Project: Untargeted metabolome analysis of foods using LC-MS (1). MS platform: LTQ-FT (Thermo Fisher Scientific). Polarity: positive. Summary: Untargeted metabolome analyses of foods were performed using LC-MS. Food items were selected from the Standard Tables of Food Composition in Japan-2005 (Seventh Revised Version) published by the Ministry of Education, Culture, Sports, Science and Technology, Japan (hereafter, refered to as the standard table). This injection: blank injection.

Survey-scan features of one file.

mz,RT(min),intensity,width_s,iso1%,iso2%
424.943,105.11,5.8e3,9,-,-
227.983,105.14,2.9e4,7,-,-
520.736,105.14,1.6e4,7,-,-
1120.603,105.14,1.5e4,25,-,-
224.010,105.14,1.4e4,7,-,-
182.985,105.14,1.2e4,13,-,-
494.811,105.14,1.2e4,13,-,-
563.833,105.14,1.1e4,39,-,-
199.988,105.14,8.5e3,7,-,-
324.207,105.14,8.3e3,13,-,-
199.987,105.14,8.0e3,7,-,-
282.910,105.14,7.0e3,15,-,-
483.719,105.14,6.8e3,325,-,-
840.137,105.14,6.4e3,17,-,-
690.537,105.14,6.0e3,19,-,-
534.752,105.17,1.0e4,9,-,-
182.984,105.20,1.3e4,11,-,-
508.827,105.20,6.9e3,13,-,-
317.899,105.20,6.6e3,7,-,-
751.771,105.20,6.0e3,19,-,-
195.087,105.23,1.2e4,19,-,-
195.087,105.26,8.0e3,17,-,-
466.316,105.29,7.5e3,16,-,-
324.207,105.32,7.7e3,36,26,-
453.785,105.88,1.5e4,9,-,-
467.800,105.88,1.1e4,9,-,-
647.864,105.88,8.4e3,9,-,-
471.795,105.88,6.0e3,9,-,-
481.816,105.88,6.0e3,40,-,-
584.727,105.88,5.9e3,9,-,-
